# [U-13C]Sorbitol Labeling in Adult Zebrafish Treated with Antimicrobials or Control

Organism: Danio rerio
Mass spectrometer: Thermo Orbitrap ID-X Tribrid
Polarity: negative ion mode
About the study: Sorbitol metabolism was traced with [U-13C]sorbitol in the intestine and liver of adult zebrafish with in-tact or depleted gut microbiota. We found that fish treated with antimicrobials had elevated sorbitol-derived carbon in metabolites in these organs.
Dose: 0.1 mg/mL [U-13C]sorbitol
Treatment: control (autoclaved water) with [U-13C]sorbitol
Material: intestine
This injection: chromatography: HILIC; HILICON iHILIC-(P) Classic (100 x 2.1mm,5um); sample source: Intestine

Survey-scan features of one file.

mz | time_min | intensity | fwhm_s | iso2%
81.954 | 8.41 | 5.4e3 | 13 | -
125.007 | 8.41 | 8.0e4 | 4 | -
155.003 | 8.42 | 7.8e3 | 4 | -
123.973 | 8.43 | 5.4e3 | 11 | -
125.999 | 8.43 | 5.3e3 | 10 | -
124.029 | 8.43 | 5.2e3 | 11 | -
120.039 | 8.43 | 4.6e3 | 7 | -
123.956 | 8.43 | 4.2e3 | 9 | -
625.069 | 8.44 | 4.5e3 | 4 | -
150.024 | 8.45 | 8.2e3 | 8 | -
252.021 | 8.45 | 6.8e3 | 5 | -
81.953 | 8.46 | 8.5e3 | 8 | -
106.981 | 8.46 | 8.4e3 | 6 | -
173.424 | 8.46 | 7.8e3 | 7 | -
118.051 | 8.46 | 6.8e3 | 6 | -
125.007 | 8.46 | 1.1e5 | 6 | -
624.068 | 8.46 | 2.7e4 | 6 | -
250.022 | 8.46 | 2.1e4 | 7 | -
374.037 | 8.46 | 1.0e4 | 7 | -
626.064 | 8.46 | 5.0e3 | 6 | -
147.031 | 8.46 | 4.5e3 | 9 | -
248.044 | 8.47 | 1.3e4 | 5 | -
749.083 | 8.47 | 6.8e3 | 6 | -
179.056 | 8.47 | 5.9e3 | 9 | -
253.014 | 8.47 | 4.3e3 | 6 | -
150.023 | 8.48 | 2.1e4 | 7 | -
120.039 | 8.48 | 4.7e3 | 3 | -
271.004 | 8.49 | 2.1e4 | 14 | -
80.965 | 8.49 | 5.2e3 | 5 | -
88.041 | 8.49 | 4.5e3 | 6 | -
123.597 | 8.49 | 4.2e3 | 6 | -
127.006 | 8.50 | 1.4e4 | 10 | -
245.043 | 8.50 | 1.1e4 | 10 | -
179.058 | 8.50 | 4.3e3 | 8 | -
166.062 | 8.50 | 5.0e3 | 12 | -
122.073 | 8.51 | 4.7e3 | 13 | -
466.125 | 8.51 | 4.1e3 | 6 | -
131.035 | 8.52 | 4.2e4 | 8 | -
249.031 | 8.52 | 1.6e4 | 4 | -
106.981 | 8.52 | 5.1e3 | 6 | -
155.003 | 8.53 | 9.1e3 | 4 | -
245.045 | 8.55 | 7.3e3 | 11 | -
124.024 | 8.56 | 4.7e3 | 2 | -
206.010 | 8.57 | 1.3e4 | 23 | -
122.073 | 8.57 | 4.4e3 | 7 | -
182.990 | 8.58 | 9.1e3 | 16 | -
125.007 | 8.62 | 2.3e4 | 2 | -
102.057 | 8.62 | 7.0e3 | 2 | -
116.935 | 8.62 | 4.7e3 | 8 | -
102.056 | 8.64 | 1.1e4 | 8 | -
174.958 | 8.64 | 7.2e3 | 8 | -
124.002 | 8.64 | 5.1e3 | 5 | -
119.976 | 8.65 | 1.8e4 | 10 | -
83.025 | 8.65 | 8.1e3 | 4 | -
124.002 | 8.65 | 4.8e3 | 9 | -
124.991 | 8.66 | 6.6e3 | 11 | -
89.025 | 8.68 | 1.4e5 | 9 | -
156.992 | 8.68 | 5.1e3 | 8 | -
102.057 | 8.68 | 4.9e3 | 4 | -
114.936 | 8.69 | 2.0e4 | 7 | -
94.981 | 8.69 | 9.2e3 | 4 | -
134.866 | 8.70 | 4.7e3 | 19 | -
88.040 | 8.71 | 2.0e4 | 18 | -
196.054 | 8.72 | 1.1e4 | 8 | -
198.061 | 8.72 | 1.0e4 | 8 | -
94.981 | 8.73 | 2.7e4 | 8 | -
127.897 | 8.73 | 1.0e4 | 28 | -
198.062 | 8.73 | 5.6e3 | 7 | -
327.087 | 8.73 | 5.2e3 | 8 | -
87.009 | 8.74 | 6.9e3 | 17 | -
122.976 | 8.74 | 6.5e3 | 13 | -
89.025 | 8.75 | 1.4e5 | 5 | -
125.900 | 8.75 | 6.1e4 | 15 | -
191.067 | 8.75 | 6.0e3 | 8 | -
75.009 | 8.76 | 7.9e3 | 14 | -
365.135 | 8.76 | 5.8e3 | 8 | -
96.970 | 8.77 | 4.4e3 | 4 | -
116.072 | 8.78 | 2.3e4 | 15 | -
145.066 | 8.78 | 1.8e4 | 9 | -
145.052 | 8.79 | 5.7e3 | 4 | -
292.058 | 8.79 | 4.6e3 | 8 | -
109.041 | 8.80 | 7.3e3 | 14 | -
74.025 | 8.81 | 1.4e5 | 2 | -
132.868 | 8.81 | 9.2e3 | 23 | -
466.124 | 8.83 | 7.9e3 | 9 | -
165.042 | 8.83 | 6.2e3 | 8 | -
128.036 | 8.84 | 5.2e4 | 11 | 1
291.131 | 8.84 | 8.9e3 | 7 | -
487.179 | 8.85 | 2.3e4 | 7 | 3
347.104 | 8.85 | 1.6e4 | 12 | -
146.059 | 8.85 | 1.0e4 | 10 | -
227.065 | 8.85 | 1.0e4 | 10 | -
313.113 | 8.85 | 7.7e3 | 5 | -
227.067 | 8.85 | 4.9e3 | 10 | -
145.067 | 8.86 | 7.2e3 | 9 | -
109.041 | 8.86 | 4.8e3 | 7 | -
87.045 | 8.88 | 1.4e4 | 11 | -
135.030 | 8.88 | 4.8e3 | 32 | -
145.054 | 8.88 | 4.6e3 | 4 | -
175.025 | 8.89 | 1.1e4 | 4 | -
141.020 | 8.89 | 9.8e3 | 10 | -
156.028 | 8.89 | 6.6e3 | 8 | -
112.052 | 8.89 | 4.5e3 | 5 | -
89.025 | 8.90 | 1.3e5 | 3 | -
401.131 | 8.90 | 1.1e5 | 14 | -
377.086 | 8.90 | 9.4e3 | 15 | 29
101.025 | 8.90 | 4.6e3 | 6 | -
404.105 | 8.91 | 2.9e4 | 13 | -
165.040 | 8.91 | 1.9e4 | 10 | -
372.225 | 8.91 | 4.5e3 | 13 | -
106.041 | 8.92 | 1.0e4 | 15 | -
311.109 | 8.92 | 6.4e3 | 9 | -
236.004 | 8.92 | 6.3e3 | 16 | -
87.009 | 8.93 | 8.7e3 | 5 | -
226.996 | 8.94 | 1.3e4 | 16 | 31
146.046 | 8.95 | 7.0e4 | 7 | -
254.016 | 8.95 | 5.5e4 | 11 | -
245.114 | 8.95 | 4.5e3 | 10 | -
89.025 | 8.96 | 1.4e5 | 5 | -
125.900 | 8.97 | 6.9e4 | 9 | -
131.046 | 8.97 | 9.2e3 | 4 | -
73.030 | 8.98 | 2.6e4 | 10 | -
146.966 | 8.98 | 8.9e3 | 10 | -
68.996 | 8.99 | 2.8e4 | 15 | -
155.002 | 9.01 | 1.5e5 | 69 | 1
103.040 | 9.01 | 3.3e4 | 15 | -
320.092 | 9.02 | 1.8e4 | 8 | 6
132.066 | 9.02 | 7.1e3 | 7 | -
242.051 | 9.02 | 4.3e3 | 6 | -
239.077 | 9.03 | 2.7e4 | 6 | -
182.989 | 9.04 | 8.6e4 | 31 | -
94.981 | 9.04 | 3.9e4 | 12 | -
89.025 | 9.05 | 1.4e5 | 12 | -
116.934 | 9.05 | 1.5e4 | 12 | -
113.036 | 9.06 | 8.6e4 | 4 | -
141.020 | 9.06 | 9.1e3 | 25 | -
115.004 | 9.07 | 4.4e4 | 2 | -
214.048 | 9.07 | 4.8e3 | 9 | -
213.049 | 9.08 | 4.7e3 | 8 | -
114.936 | 9.09 | 5.2e4 | 31 | -
200.050 | 9.09 | 4.1e4 | 8 | 6
175.019 | 9.09 | 5.3e3 | 5 | -
95.025 | 9.09 | 5.0e3 | 8 | -
113.036 | 9.10 | 1.0e5 | 5 | -
239.079 | 9.10 | 5.5e3 | 3 | -
114.020 | 9.12 | 3.0e4 | 6 | -
78.959 | 9.12 | 2.2e4 | 4 | -
359.169 | 9.12 | 1.3e4 | 9 | -
175.019 | 9.12 | 9.9e3 | 4 | -
103.041 | 9.12 | 4.5e3 | 7 | -
211.001 | 9.14 | 5.3e3 | 13 | -
115.004 | 9.15 | 1.1e5 | 5 | -
141.020 | 9.15 | 8.6e3 | 18 | -
289.018 | 9.15 | 6.3e3 | 9 | -
373.039 | 9.15 | 4.2e3 | 6 | -
351.058 | 9.16 | 7.1e4 | 7 | -
116.935 | 9.16 | 6.2e3 | 8 | -
94.981 | 9.16 | 4.3e3 | 4 | -
238.021 | 9.17 | 9.7e4 | 10 | -
88.041 | 9.17 | 6.3e3 | 5 | -
89.025 | 9.18 | 1.1e5 | 2 | -
115.004 | 9.18 | 9.7e4 | 6 | -
87.009 | 9.18 | 5.6e4 | 11 | -
174.017 | 9.18 | 5.9e3 | 13 | -
175.030 | 9.19 | 3.7e4 | 8 | -
120.039 | 9.19 | 6.2e3 | 6 | -
71.014 | 9.20 | 4.2e3 | 13 | -
101.025 | 9.21 | 5.1e3 | 7 | -
517.142 | 9.22 | 4.2e3 | 15 | -
346.056 | 9.23 | 7.3e3 | 10 | -
371.083 | 9.23 | 6.9e3 | 7 | -
193.035 | 9.23 | 5.3e3 | 10 | -
195.052 | 9.24 | 1.3e5 | 7 | -
74.025 | 9.24 | 1.2e5 | 9 | -
186.040 | 9.24 | 4.7e3 | 8 | -
78.959 | 9.25 | 1.0e5 | 7 | -
186.038 | 9.25 | 8.3e3 | 10 | -
157.125 | 9.25 | 4.8e3 | 14 | -
104.034 | 9.27 | 8.0e3 | 7 | -
125.900 | 9.28 | 8.0e4 | 19 | -
288.120 | 9.28 | 2.0e4 | 8 | -
446.152 | 9.28 | 1.8e4 | 7 | -
120.038 | 9.28 | 1.1e4 | 6 | -
123.902 | 9.29 | 1.5e5 | 12 | -
89.025 | 9.29 | 1.3e5 | 9 | -
161.046 | 9.29 | 1.3e5 | 9 | -
78.959 | 9.30 | 1.3e5 | 10 | -
101.024 | 9.31 | 1.7e4 | 13 | -
377.086 | 9.31 | 1.1e4 | 9 | 35
453.102 | 9.31 | 4.6e3 | 8 | -
221.066 | 9.32 | 8.7e3 | 12 | -
254.016 | 9.33 | 1.0e5 | 9 | 1
404.105 | 9.33 | 4.3e4 | 8 | -
226.996 | 9.33 | 1.7e4 | 10 | -
236.004 | 9.33 | 7.3e3 | 10 | -
118.993 | 9.34 | 5.9e3 | 5 | -
127.897 | 9.35 | 8.3e3 | 25 | -
110.985 | 9.36 | 1.3e5 | 4 | -
99.009 | 9.36 | 5.1e3 | 16 | -
221.068 | 9.36 | 4.2e3 | 10 | -
228.993 | 9.36 | 4.1e3 | 12 | -
123.902 | 9.37 | 1.4e5 | 29 | -
73.029 | 9.37 | 3.1e4 | 40 | -
119.032 | 9.37 | 5.2e3 | 4 | -
141.014 | 9.37 | 5.1e3 | 5 | -
89.025 | 9.38 | 1.5e5 | 5 | -
83.025 | 9.38 | 1.6e4 | 16 | -
106.041 | 9.38 | 7.2e3 | 17 | -
88.040 | 9.39 | 1.7e4 | 40 | -
302.136 | 9.40 | 3.0e4 | 9 | -
147.946 | 9.40 | 9.8e3 | 27 | -
182.989 | 9.41 | 9.5e4 | 29 | -
96.970 | 9.41 | 9.3e3 | 24 | -
130.022 | 9.41 | 4.3e3 | 22 | -
146.966 | 9.42 | 2.6e4 | 20 | -
89.024 | 9.44 | 1.5e5 | 4 | -
68.996 | 9.44 | 3.4e4 | 33 | -
88.004 | 9.44 | 5.0e3 | 23 | -
121.031 | 9.44 | 4.3e3 | 8 | -
237.084 | 9.46 | 1.5e4 | 9 | -
112.999 | 9.46 | 7.9e3 | 18 | -
75.009 | 9.46 | 6.8e3 | 6 | -
256.091 | 9.48 | 7.7e3 | 9 | -
132.868 | 9.48 | 6.9e3 | 24 | -
210.065 | 9.48 | 4.6e3 | 9 | -
195.051 | 9.49 | 1.3e5 | 7 | 1
85.030 | 9.49 | 5.3e4 | 17 | -
116.935 | 9.50 | 7.4e3 | 7 | -
111.020 | 9.50 | 4.5e3 | 35 | -
125.900 | 9.51 | 3.3e4 | 5 | -
349.184 | 9.51 | 5.6e3 | 7 | -
196.054 | 9.51 | 4.7e3 | 7 | -
217.029 | 9.53 | 4.8e3 | 10 | -
121.029 | 9.55 | 6.4e3 | 38 | -
215.033 | 9.56 | 1.9e4 | 8 | -
242.051 | 9.56 | 1.8e4 | 10 | -
135.030 | 9.56 | 6.6e3 | 20 | -
89.025 | 9.58 | 1.4e5 | 6 | -
127.015 | 9.58 | 5.7e3 | 44 | -
112.999 | 9.58 | 5.7e3 | 5 | -
117.019 | 9.59 | 5.5e4 | 25 | -
205.035 | 9.60 | 4.3e3 | 13 | -
75.009 | 9.61 | 7.2e3 | 42 | -
296.051 | 9.61 | 6.4e3 | 8 | -
99.020 | 9.61 | 4.7e3 | 33 | -
94.981 | 9.62 | 4.1e4 | 34 | -
267.072 | 9.63 | 2.3e4 | 9 | -
159.030 | 9.63 | 1.1e4 | 10 | -
201.025 | 9.63 | 6.1e3 | 43 | -
115.040 | 9.63 | 6.0e3 | 28 | -
146.025 | 9.63 | 5.0e3 | 45 | -
214.053 | 9.63 | 4.5e3 | 9 | -
89.024 | 9.64 | 1.4e5 | 4 | -
117.019 | 9.64 | 5.0e4 | 5 | 1
141.013 | 9.65 | 4.4e3 | 4 | -
89.025 | 9.66 | 1.3e5 | 2 | -
270.101 | 9.66 | 6.9e3 | 44 | -
693.119 | 9.68 | 5.6e3 | 8 | -
89.024 | 9.69 | 1.4e5 | 7 | -
428.059 | 9.69 | 1.6e4 | 10 | -
249.055 | 9.69 | 1.3e4 | 9 | 6
118.051 | 9.70 | 9.5e3 | 9 | -
202.079 | 9.70 | 7.7e3 | 39 | -
146.046 | 9.71 | 4.6e4 | 8 | -
103.040 | 9.71 | 3.4e4 | 37 | -
130.087 | 9.71 | 3.3e4 | 42 | -
349.065 | 9.71 | 7.8e3 | 9 | -
409.052 | 9.71 | 6.6e3 | 10 | -
217.003 | 9.72 | 3.9e4 | 41 | -
243.009 | 9.72 | 7.7e3 | 36 | -
368.038 | 9.72 | 6.9e3 | 10 | -
156.991 | 9.74 | 2.4e4 | 41 | -
346.072 | 9.74 | 6.7e3 | 9 | -
162.982 | 9.75 | 3.8e4 | 40 | -
346.066 | 9.75 | 1.9e4 | 3 | -
248.973 | 9.75 | 7.1e3 | 40 | -
89.026 | 9.75 | 4.4e3 | 19 | -
174.957 | 9.76 | 9.0e4 | 39 | -
147.030 | 9.78 | 4.2e4 | 29 | -
255.233 | 9.78 | 2.8e4 | 41 | -
112.052 | 9.78 | 1.2e4 | 38 | -
99.006 | 9.78 | 5.7e3 | 8 | -
182.012 | 9.78 | 5.4e3 | 7 | -
89.025 | 9.79 | 1.4e5 | 13 | -
286.060 | 9.83 | 4.1e4 | 6 | -
125.900 | 9.83 | 2.7e4 | 4 | -
157.123 | 9.83 | 1.4e4 | 79 | -
572.080 | 9.83 | 9.8e3 | 9 | -
152.002 | 9.83 | 9.1e3 | 9 | -
75.009 | 9.84 | 4.3e3 | 4 | -
306.081 | 9.85 | 1.6e4 | 4 | -
145.050 | 9.86 | 1.1e4 | 18 | -
116.035 | 9.86 | 4.9e3 | 14 | -
328.059 | 9.87 | 5.6e4 | 8 | -
306.056 | 9.87 | 6.2e3 | 5 | -
120.038 | 9.88 | 2.9e4 | 16 | -
613.160 | 9.88 | 2.3e4 | 6 | -
272.089 | 9.88 | 1.9e4 | 8 | -
293.176 | 9.88 | 1.6e4 | 25 | -
191.019 | 9.88 | 1.5e4 | 17 | -
283.264 | 9.88 | 1.1e4 | 39 | -
631.178 | 9.88 | 7.4e3 | 7 | -
387.089 | 9.88 | 6.5e3 | 7 | -
209.030 | 9.88 | 5.5e3 | 16 | -
198.053 | 9.88 | 4.8e3 | 7 | -
101.061 | 9.88 | 4.6e3 | 43 | -
327.103 | 9.89 | 1.9e4 | 6 | -
76.520 | 9.89 | 1.2e4 | 9 | -
143.035 | 9.89 | 9.6e3 | 20 | -
288.067 | 9.89 | 6.1e3 | 4 | -
180.030 | 9.90 | 1.3e4 | 10 | -
264.054 | 9.90 | 8.4e3 | 7 | -
256.236 | 9.90 | 4.4e3 | 31 | -
141.020 | 9.91 | 1.6e4 | 15 | -
76.519 | 9.91 | 8.2e3 | 8 | -
112.988 | 9.91 | 8.1e3 | 6 | -
307.088 | 9.91 | 7.5e3 | 7 | -
288.065 | 9.91 | 7.2e3 | 7 | -
329.062 | 9.91 | 4.5e3 | 9 | -
121.031 | 9.91 | 4.4e3 | 3 | -
129.056 | 9.91 | 4.5e3 | 5 | -
78.959 | 9.92 | 1.2e5 | 2 | -
185.056 | 9.92 | 9.2e3 | 6 | -
203.067 | 9.92 | 7.8e3 | 6 | -
179.046 | 9.92 | 4.2e3 | 8 | -
489.143 | 9.93 | 4.5e4 | 6 | -
242.072 | 9.93 | 1.0e4 | 8 | -
103.041 | 9.94 | 1.1e4 | 6 | -
191.021 | 9.94 | 8.2e3 | 5 | -
507.160 | 9.94 | 7.5e3 | 6 | -
189.078 | 9.94 | 5.3e3 | 13 | -
158.912 | 9.95 | 1.1e4 | 4 | -
324.086 | 9.95 | 5.8e3 | 3 | -
283.267 | 9.95 | 4.7e3 | 5 | -
160.911 | 9.96 | 1.1e4 | 4 | -
170.047 | 9.96 | 6.4e3 | 9 | -
116.072 | 9.96 | 5.5e3 | 4 | -
218.035 | 9.97 | 7.9e3 | 8 | -
228.064 | 9.97 | 6.8e3 | 8 | -
321.087 | 9.97 | 6.2e3 | 16 | -
425.147 | 9.97 | 4.7e4 | 7 | -
102.058 | 9.97 | 6.6e3 | 4 | -
122.985 | 9.98 | 1.4e4 | 8 | -
182.990 | 9.98 | 9.2e3 | 5 | -
173.424 | 9.98 | 5.5e3 | 13 | -
96.970 | 9.98 | 4.8e3 | 3 | -
218.037 | 9.98 | 4.4e3 | 7 | -
68.996 | 9.99 | 5.3e3 | 8 | -
243.077 | 9.99 | 4.4e3 | 7 | -
129.020 | 10.00 | 4.6e3 | 6 | -
147.043 | 10.01 | 1.1e4 | 10 | -
169.048 | 10.01 | 7.5e3 | 6 | -
662.103 | 10.02 | 1.1e4 | 10 | -
174.958 | 10.02 | 9.2e3 | 2 | -
130.088 | 10.02 | 8.4e3 | 3 | -
476.166 | 10.03 | 1.2e4 | 7 | -
145.052 | 10.03 | 5.0e3 | 5 | -
143.036 | 10.03 | 4.9e3 | 10 | -
120.038 | 10.04 | 8.0e3 | 7 | -
351.094 | 10.04 | 4.3e3 | 10 | -
304.061 | 10.04 | 4.2e3 | 16 | -
228.049 | 10.05 | 1.3e4 | 13 | -
242.074 | 10.05 | 1.3e4 | 5 | -
147.031 | 10.05 | 4.9e3 | 4 | -
146.051 | 10.06 | 3.3e4 | 7 | 22
293.099 | 10.06 | 5.6e3 | 10 | -
146.041 | 10.07 | 1.5e4 | 5 | -
228.051 | 10.07 | 6.3e3 | 13 | -
147.053 | 10.07 | 5.9e3 | 9 | -
168.028 | 10.08 | 1.2e4 | 14 | -
315.081 | 10.08 | 9.2e3 | 10 | -
129.039 | 10.08 | 7.8e3 | 6 | -
154.027 | 10.08 | 4.4e3 | 9 | -
78.959 | 10.09 | 7.7e4 | 3 | -
189.077 | 10.09 | 8.2e3 | 15 | -
94.981 | 10.09 | 4.5e3 | 4 | -
78.959 | 10.11 | 6.4e4 | 4 | -
102.056 | 10.13 | 1.6e5 | 5 | -
87.009 | 10.14 | 9.3e3 | 2 | -
337.083 | 10.14 | 4.8e3 | 12 | -
181.038 | 10.16 | 7.4e3 | 8 | -
87.009 | 10.16 | 4.9e3 | 4 | -
270.082 | 10.18 | 1.6e4 | 10 | -
185.058 | 10.18 | 8.1e3 | 4 | -
78.959 | 10.19 | 2.3e4 | 4 | -
87.009 | 10.19 | 8.2e3 | 7 | -
125.900 | 10.20 | 5.2e4 | 12 | -
120.038 | 10.20 | 1.4e4 | 5 | -
269.078 | 10.20 | 4.7e3 | 5 | -
161.046 | 10.21 | 2.2e4 | 10 | -
134.866 | 10.22 | 5.4e3 | 16 | -
98.025 | 10.23 | 7.5e4 | 13 | -
101.024 | 10.23 | 2.2e4 | 16 | -
78.959 | 10.23 | 1.5e4 | 3 | -
185.057 | 10.24 | 4.9e4 | 6 | -
203.067 | 10.24 | 4.8e4 | 6 | 2
145.014 | 10.24 | 5.2e3 | 13 | -
120.038 | 10.25 | 1.4e4 | 7 | -
323.029 | 10.25 | 5.3e3 | 8 | -
284.054 | 10.26 | 5.6e3 | 10 | -
